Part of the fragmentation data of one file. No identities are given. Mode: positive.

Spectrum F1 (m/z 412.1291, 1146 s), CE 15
68.994 14, 122.017 15, 126.039 17, 236.238 15, 242.954 15, 280.087 168, 293.140 9, 366.149 21, 371.040 30, 371.101 25, 412.129 1000

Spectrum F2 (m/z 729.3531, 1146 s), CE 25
58.969 65, 66.076 65, 70.954 57, 89.012 56, 171.825 34, 184.040 65, 191.808 68, 236.136 69, 240.223 78, 271.836 67, 273.020 69, 293.128 72, 436.719 61, 507.977 62, 529.895 71, 534.860 59, 549.600 74, 656.927 59, 671.344 340, 729.353 1000

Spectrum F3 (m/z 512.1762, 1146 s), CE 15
63.013 21, 134.977 36, 207.764 37, 225.851 37, 235.003 28, 243.102 146, 254.292 23, 318.138 36, 330.839 34, 375.200 32, 377.703 37, 419.134 1000, 419.165 61, 429.207 37, 488.718 36

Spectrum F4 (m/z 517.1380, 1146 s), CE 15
122.971 40, 162.189 38, 206.165 35, 247.855 43, 256.728 37, 263.830 39, 272.698 39, 304.285 38, 304.912 36, 323.156 58, 341.108 84, 359.116 206, 367.068 38, 385.725 42, 401.127 78, 413.127 53, 429.120 92, 450.818 40, 457.116 115, 471.402 45, 499.130 41, 517.137 1000

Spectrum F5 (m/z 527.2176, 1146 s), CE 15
160.084 12, 190.989 14, 192.140 12, 205.972 14, 206.911 14, 216.088 14, 225.095 14, 248.814 14, 283.086 191, 291.030 16, 301.096 108, 351.179 17, 352.736 15, 353.896 15, 383.080 18, 395.789 14, 445.026 17, 463.035 27, 463.743 14, 468.809 13, 523.834 13, 527.217 1000

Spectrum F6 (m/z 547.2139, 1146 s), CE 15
74.884 53, 114.066 56, 144.863 53, 166.007 47, 167.085 52, 177.112 67, 178.225 202, 185.081 83, 197.081 298, 212.047 53, 220.994 51, 238.778 40, 293.138 1000, 320.681 37, 353.235 43, 371.061 71, 389.088 153, 438.760 50, 464.921 47, 474.663 47, 479.069 60, 483.117 55

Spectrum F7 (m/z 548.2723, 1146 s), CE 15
50.972 21, 85.041 21, 94.052 23, 129.066 119, 192.890 17, 220.097 26, 302.056 28, 304.056 22, 345.181 66, 420.212 26, 519.513 16, 521.589 21, 533.825 20, 548.272 1000

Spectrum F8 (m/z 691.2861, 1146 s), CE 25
269.107 108, 285.078 28, 287.117 273, 303.090 20, 329.127 71, 357.122 30, 385.116 40, 427.128 119, 443.101 35, 445.139 1000, 448.379 20, 463.148 115, 479.233 21, 497.245 50, 578.768 21, 591.279 20, 618.250 21, 685.411 23

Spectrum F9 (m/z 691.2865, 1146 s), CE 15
445.139 1000, 461.111 64, 463.149 206, 497.243 138, 515.255 103, 673.272 21, 691.282 22

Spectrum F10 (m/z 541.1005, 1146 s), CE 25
178.228 29, 254.994 21, 297.842 20, 321.078 202, 339.088 36, 350.044 123, 365.068 1000, 365.095 35, 365.193 24, 368.054 97, 381.063 72, 383.079 352, 406.094 23, 416.817 21, 469.773 21

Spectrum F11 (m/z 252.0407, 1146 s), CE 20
137.964 52, 155.975 73, 163.988 194, 164.903 29, 177.127 47, 179.983 66, 181.999 364, 188.016 40, 200.919 64, 205.999 111, 206.126 67, 208.014 674, 210.903 75, 223.904 55, 228.913 277, 228.924 169, 229.038 43, 229.075 73, 246.924 63, 250.025 77, 252.041 1000

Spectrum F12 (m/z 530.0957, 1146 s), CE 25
268.051 57, 293.032 37, 294.030 1000, 312.041 250, 335.057 28, 354.063 63

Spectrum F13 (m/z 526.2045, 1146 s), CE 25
53.899 25, 64.092 26, 82.887 25, 114.067 1000, 156.008 24, 181.845 27, 220.055 37, 248.050 54, 252.767 25, 263.037 72, 290.035 114, 291.032 426, 292.039 40, 306.066 81, 308.045 27, 309.043 68, 347.058 74, 348.065 30, 350.139 27, 351.063 57, 354.359 26, 466.056 36

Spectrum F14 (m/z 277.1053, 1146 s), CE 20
68.996 39, 84.960 41, 129.056 44, 135.117 53, 146.997 39, 163.028 41, 189.044 75, 207.054 50, 213.080 125, 217.087 43, 217.123 47, 231.091 57, 231.138 48, 231.174 143, 233.070 233, 235.794 39, 236.023 70, 241.123 48, 259.117 44, 259.133 74, 259.170 46, 277.107 1000

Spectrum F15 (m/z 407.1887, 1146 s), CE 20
135.116 14, 153.127 33, 197.117 11, 228.195 16, 230.201 14, 231.065 30, 231.100 32, 231.136 14, 407.189 1000

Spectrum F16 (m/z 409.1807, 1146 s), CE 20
115.850 16, 120.873 15, 135.087 15, 178.229 41, 217.159 22, 233.115 293, 233.153 434, 250.002 15, 259.974 16, 278.714 16, 284.032 9, 313.110 13, 335.665 14, 368.067 21, 389.978 15, 400.092 18, 409.183 1000

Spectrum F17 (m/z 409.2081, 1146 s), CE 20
114.066 9, 178.227 18, 189.102 286, 215.143 9, 233.115 174, 233.153 154, 368.067 6, 409.205 1000

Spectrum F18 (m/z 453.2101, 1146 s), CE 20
51.082 24, 129.129 28, 134.839 25, 167.008 32, 213.091 38, 213.894 29, 214.094 31, 223.170 33, 224.173 60, 241.180 33, 242.183 36, 250.752 30, 276.160 69, 277.059 39, 277.141 365, 277.162 82, 277.178 46, 301.052 38, 312.744 17, 313.245 28, 371.211 29, 453.210 1000

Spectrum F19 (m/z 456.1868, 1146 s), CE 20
184.074 55, 245.117 55, 271.093 66, 279.052 54, 279.157 323, 280.056 140, 280.161 1000, 281.077 921, 295.046 95, 297.062 71, 298.067 131, 299.087 89, 313.056 65, 355.066 137, 367.066 55, 382.066 120, 383.061 316, 410.061 58, 411.056 161, 428.071 66, 429.067 330, 456.193 266

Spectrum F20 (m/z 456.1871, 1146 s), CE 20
80.064 53, 112.976 58, 159.934 46, 178.182 48, 200.258 51, 245.117 51, 253.083 49, 279.157 367, 280.055 111, 280.161 1000, 281.076 684, 298.066 69, 300.142 49, 326.978 53, 383.061 106, 411.056 61, 429.066 114

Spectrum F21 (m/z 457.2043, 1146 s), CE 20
281.079 158, 281.173 1000, 457.206 77

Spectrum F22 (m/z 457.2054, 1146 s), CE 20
146.842 25, 167.941 27, 263.162 203, 281.076 338, 281.116 36, 281.172 1000, 323.088 50, 350.858 28, 351.813 28, 411.053 29, 413.374 26, 457.204 210

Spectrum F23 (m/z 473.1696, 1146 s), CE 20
133.075 22, 193.921 22, 261.185 23, 279.159 34, 297.138 532, 297.167 216, 297.204 26, 315.055 26, 315.148 1000, 333.159 49, 335.115 22, 352.781 23, 375.172 26, 377.091 56, 388.169 25, 413.149 26, 419.274 25, 421.462 24, 433.825 24, 450.108 27, 467.840 34, 473.169 61

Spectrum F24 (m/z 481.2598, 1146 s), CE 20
51.945 7, 57.980 7, 88.996 13, 92.061 13, 161.204 14, 164.059 6, 194.095 7, 228.991 13, 264.885 12, 268.154 14, 305.172 15, 365.757 13, 381.794 13, 481.263 1000

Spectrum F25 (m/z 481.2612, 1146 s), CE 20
178.228 69, 208.770 27, 234.288 26, 249.179 28, 249.194 14, 280.895 17, 282.904 27, 292.738 24, 305.100 34, 305.137 32, 305.172 56, 358.019 27, 403.481 26, 405.978 28, 440.106 135, 447.357 28, 469.000 25, 476.442 27, 478.079 24, 481.262 1000

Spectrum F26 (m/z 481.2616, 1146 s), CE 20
94.081 15, 178.227 44, 180.036 15, 187.036 15, 253.099 19, 261.104 17, 305.174 41, 370.708 14, 400.409 15, 446.972 15, 469.271 18, 477.809 17, 481.263 1000

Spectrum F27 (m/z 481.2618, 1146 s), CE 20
59.968 24, 113.063 16, 137.150 28, 142.884 23, 143.852 15, 177.927 29, 282.905 25, 300.916 31, 305.136 33, 305.172 47, 340.858 28, 422.768 28, 440.106 51, 460.236 24, 481.262 1000

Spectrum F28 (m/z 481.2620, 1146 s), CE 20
107.017 14, 110.124 14, 124.941 9, 192.938 13, 203.232 15, 244.056 15, 250.020 15, 259.138 15, 287.203 13, 305.136 41, 305.173 48, 416.037 13, 440.106 58, 445.285 14, 481.262 1000

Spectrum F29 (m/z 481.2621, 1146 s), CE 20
60.965 14, 96.084 14, 100.049 25, 102.127 28, 175.063 26, 177.875 27, 189.996 24, 212.169 22, 223.757 25, 254.739 25, 282.905 34, 305.138 33, 305.172 67, 332.911 29, 350.893 34, 357.903 27, 390.845 24, 400.042 26, 440.106 70, 481.262 1000

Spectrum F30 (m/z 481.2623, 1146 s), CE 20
50.063 10, 99.089 16, 125.838 15, 146.974 14, 165.809 15, 171.801 17, 178.226 58, 231.225 16, 241.040 14, 272.868 14, 281.339 15, 300.917 14, 305.136 27, 305.173 23, 350.894 20, 398.481 18, 440.103 16, 481.262 1000

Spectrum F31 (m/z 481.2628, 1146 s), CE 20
77.968 11, 178.227 41, 200.041 9, 200.128 12, 237.040 8, 256.114 10, 269.333 12, 270.205 8, 287.128 15, 291.988 8, 305.136 38, 305.172 20, 323.119 12, 328.734 13, 337.324 13, 382.087 12, 408.259 13, 414.179 13, 441.916 13, 474.962 11, 481.262 1000

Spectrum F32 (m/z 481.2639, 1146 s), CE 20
68.936 11, 80.908 22, 85.028 20, 116.145 10, 178.226 84, 190.935 17, 215.069 12, 259.279 18, 273.702 12, 305.137 29, 341.011 19, 350.999 14, 388.154 19, 434.407 23, 481.263 1000

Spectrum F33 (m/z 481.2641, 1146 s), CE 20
53.025 10, 76.944 18, 103.128 17, 166.897 20, 275.337 17, 286.169 19, 305.102 19, 305.138 21, 305.173 30, 331.216 18, 481.263 1000

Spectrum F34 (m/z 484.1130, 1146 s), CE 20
53.904 8, 138.112 15, 205.262 10, 211.121 14, 226.249 17, 227.100 15, 230.810 16, 270.983 13, 278.073 16, 322.065 35, 339.073 16, 340.073 87, 364.073 50, 369.185 14, 372.978 13, 443.123 22, 454.099 14, 468.018 15, 484.116 1000

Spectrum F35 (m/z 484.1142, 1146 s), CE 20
69.980 12, 114.066 54, 114.979 10, 138.176 8, 139.922 10, 149.113 14, 180.221 15, 236.151 15, 242.176 14, 278.072 24, 308.151 20, 322.063 40, 338.335 15, 340.074 75, 351.213 13, 364.072 49, 383.144 13, 410.121 14, 426.376 13, 461.114 14, 470.829 15, 484.115 1000

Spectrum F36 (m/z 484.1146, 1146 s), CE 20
80.050 12, 114.066 53, 144.847 18, 178.225 42, 188.835 20, 202.184 21, 247.245 18, 255.208 20, 278.072 25, 300.216 13, 307.118 17, 308.151 22, 322.064 33, 340.073 69, 355.105 13, 364.072 44, 417.987 21, 429.517 21, 448.428 19, 456.387 20, 456.792 13, 484.115 1000

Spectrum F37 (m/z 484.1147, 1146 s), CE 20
82.866 7, 88.125 13, 114.066 25, 114.129 13, 199.867 12, 201.796 9, 225.242 13, 237.234 12, 278.073 31, 294.067 13, 295.954 11, 296.082 15, 322.064 43, 340.073 69, 364.073 41, 378.095 14, 428.471 15, 442.035 11, 475.373 13, 484.115 1000

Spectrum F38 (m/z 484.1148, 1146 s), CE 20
102.873 11, 109.106 16, 114.066 64, 134.928 11, 139.102 13, 164.093 13, 170.012 10, 194.945 20, 247.993 13, 278.073 25, 321.061 18, 322.065 27, 335.311 19, 340.073 79, 352.151 19, 364.071 43, 372.314 20, 394.082 20, 407.157 19, 465.543 18, 484.115 1000

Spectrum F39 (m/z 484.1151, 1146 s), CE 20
164.921 8, 231.112 13, 232.749 13, 269.098 13, 270.701 9, 272.989 12, 273.044 12, 278.073 22, 322.063 46, 339.074 16, 340.073 51, 342.784 11, 350.138 12, 350.919 13, 364.072 24, 380.066 7, 412.731 11, 443.123 23, 459.400 11, 461.115 14, 484.116 1000

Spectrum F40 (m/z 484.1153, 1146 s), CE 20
69.082 21, 73.108 17, 85.914 25, 114.066 33, 117.052 18, 155.948 27, 178.215 40, 206.831 27, 229.807 28, 278.072 29, 322.063 40, 340.073 65, 364.074 30, 379.148 33, 395.109 30, 443.121 58, 484.115 1000

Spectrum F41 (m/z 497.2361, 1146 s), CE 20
64.901 25, 70.025 44, 92.997 24, 105.900 48, 130.839 42, 196.076 46, 236.112 41, 272.199 41, 289.031 47, 300.371 43, 321.074 52, 333.336 48, 350.923 43, 361.875 54, 372.010 42, 472.071 43, 488.341 47, 497.237 1000

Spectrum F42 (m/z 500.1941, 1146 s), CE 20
99.045 52, 113.920 54, 120.881 49, 122.027 288, 124.860 52, 160.877 49, 235.133 90, 264.896 43, 271.206 140, 277.144 53, 289.216 292, 291.123 55, 306.241 52, 315.158 64, 324.100 44, 343.154 240, 358.057 57, 361.165 1000, 379.174 83, 384.253 41, 459.043 49, 500.196 111

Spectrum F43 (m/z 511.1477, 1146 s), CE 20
83.962 55, 168.814 51, 256.140 54, 277.864 53, 279.091 135, 288.085 55, 307.753 62, 317.068 56, 320.261 59, 335.116 867, 335.184 50, 335.219 79, 336.044 60, 375.701 50, 378.787 57, 383.080 55, 423.948 52, 441.264 55, 468.307 55, 493.137 69, 493.239 254, 511.148 1000

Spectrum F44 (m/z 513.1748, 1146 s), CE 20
168.119 53, 178.226 81, 188.138 47, 238.933 55, 279.083 35, 292.992 52, 330.839 53, 337.121 73, 337.144 843, 337.198 69, 400.194 77, 415.172 52, 435.208 47, 482.490 53, 513.177 1000

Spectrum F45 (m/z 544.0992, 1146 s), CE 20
85.929 29, 107.874 29, 114.066 39, 233.155 29, 236.932 26, 324.077 444, 325.726 29, 341.799 26, 354.052 28, 367.069 110, 368.067 1000, 368.125 115, 380.697 25, 384.062 69, 386.077 488, 391.724 30, 410.078 53, 419.157 59, 419.898 27, 456.944 25, 495.893 27, 544.095 64

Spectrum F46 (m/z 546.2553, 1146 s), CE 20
50.073 37, 174.045 36, 178.229 81, 187.071 97, 234.893 60, 235.108 127, 267.293 61, 307.034 54, 352.156 100, 370.206 69, 413.002 63, 419.906 69, 468.847 64, 471.224 237, 546.256 1000

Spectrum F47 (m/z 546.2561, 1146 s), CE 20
64.931 59, 187.071 109, 284.003 64, 314.112 54, 340.111 56, 347.783 68, 370.166 67, 410.069 59, 471.224 186, 511.850 69, 546.256 1000

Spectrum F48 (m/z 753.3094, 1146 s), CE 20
52.932 52, 108.913 42, 130.877 62, 160.211 48, 172.085 53, 185.162 55, 282.332 46, 326.836 48, 338.293 51, 366.296 32, 382.197 56, 397.912 57, 416.406 50, 430.425 53, 464.218 153, 465.827 47, 519.812 50, 577.277 1000, 577.316 39, 627.277 48, 640.254 67, 683.910 45

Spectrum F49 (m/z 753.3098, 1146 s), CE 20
60.926 24, 76.990 28, 108.054 31, 128.167 28, 300.976 29, 307.297 22, 436.763 26, 464.219 105, 505.310 25, 562.320 27, 566.109 29, 577.224 41, 577.277 1000, 619.301 27, 640.249 30

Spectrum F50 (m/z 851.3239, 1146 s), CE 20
277.052 86, 287.117 45, 293.070 23, 427.128 96, 445.139 1000, 463.149 148, 499.191 23, 499.258 180

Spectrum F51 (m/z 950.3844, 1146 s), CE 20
167.034 75, 172.070 60, 178.227 210, 186.175 67, 256.082 70, 257.190 106, 274.092 1000, 285.185 103, 292.103 468, 303.196 756, 321.206 142, 325.920 73, 392.081 66, 434.454 61, 439.897 61, 453.237 60, 474.992 63, 491.415 61, 689.998 60, 741.484 60, 867.404 62, 868.140 66

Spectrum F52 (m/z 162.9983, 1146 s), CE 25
80.945 172, 84.960 25, 91.054 31, 93.070 24, 98.956 122, 100.967 31, 107.049 57, 107.086 25, 116.966 989, 117.070 39, 130.065 22, 130.982 21, 132.081 30, 135.081 30, 139.029 36, 139.982 1000, 140.030 179

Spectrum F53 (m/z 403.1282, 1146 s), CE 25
118.037 22, 226.100 25, 227.096 151, 230.755 22, 232.929 47, 245.107 1000, 263.117 319, 265.954 24, 268.122 37, 269.107 39, 287.117 193, 297.101 29, 315.112 98, 323.118 33, 343.108 85, 343.134 77, 361.120 36, 361.144 129, 362.105 43, 403.126 133

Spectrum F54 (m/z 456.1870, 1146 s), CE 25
56.958 38, 67.885 34, 84.063 27, 102.099 30, 138.829 34, 145.101 64, 192.962 55, 224.195 38, 271.093 76, 279.053 58, 279.158 504, 280.056 64, 280.160 937, 281.077 1000, 295.045 95, 298.067 102, 355.066 99, 382.065 65, 383.061 235, 393.392 55, 415.666 54

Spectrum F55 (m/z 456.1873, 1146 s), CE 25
145.101 107, 184.074 67, 191.107 101, 210.972 73, 219.102 71, 253.081 65, 271.092 157, 279.158 256, 280.054 165, 280.161 653, 281.076 1000, 295.045 208, 297.063 126, 298.067 189, 313.055 69, 354.070 84, 355.066 213, 382.066 67, 383.061 152, 411.057 70, 429.066 203, 456.192 243

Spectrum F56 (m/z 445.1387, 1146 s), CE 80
56.965 1000, 84.960 36, 91.054 67, 97.968 32, 98.975 33, 105.070 33, 115.007 93, 115.978 38, 116.986 42, 133.017 91, 139.007 29, 141.022 44, 155.038 29, 157.017 97, 159.033 40, 171.069 74, 175.028 51, 175.064 100, 187.064 52, 189.080 129, 193.074 26, 205.075 104

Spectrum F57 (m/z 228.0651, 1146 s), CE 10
85.029 1000, 86.032 502, 97.102 40, 98.105 61, 126.100 33, 175.148 25, 186.983 29, 193.159 25, 200.015 141, 228.067 37

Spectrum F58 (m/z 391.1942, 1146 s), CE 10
149.023 9, 167.034 7, 273.764 5, 279.157 6, 317.069 9, 350.103 6, 391.194 1000

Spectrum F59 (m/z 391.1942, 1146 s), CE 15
63.938 6, 90.104 7, 132.918 6, 142.865 6, 149.023 22, 261.323 7, 293.069 7, 294.142 6, 355.232 6, 391.194 1000

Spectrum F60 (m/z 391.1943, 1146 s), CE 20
71.085 6, 141.019 5, 149.023 17, 151.979 5, 167.034 5, 183.833 5, 208.837 5, 275.059 7, 317.069 6, 367.972 5, 368.109 7, 372.335 6, 391.194 1000

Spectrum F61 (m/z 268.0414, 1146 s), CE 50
51.940 34, 56.965 69, 84.960 37, 91.054 43, 116.966 76, 131.085 29, 136.062 30, 139.983 23, 142.005 133, 143.086 24, 158.988 65, 168.981 25, 169.159 24, 177.997 29, 180.013 47, 188.896 136, 190.910 26, 198.024 1000, 199.024 31, 206.907 38, 216.890 63, 223.019 76

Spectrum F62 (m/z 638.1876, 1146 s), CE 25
191.107 80, 219.102 41, 256.086 1000, 275.060 50, 293.070 43, 344.102 36, 511.166 34

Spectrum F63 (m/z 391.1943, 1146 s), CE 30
50.044 29, 57.938 28, 62.054 19, 144.101 42, 149.023 141, 169.133 25, 207.227 33, 255.159 49, 272.039 28, 273.322 19, 288.716 31, 391.193 1000

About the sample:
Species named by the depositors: Homo sapiens
Dataset: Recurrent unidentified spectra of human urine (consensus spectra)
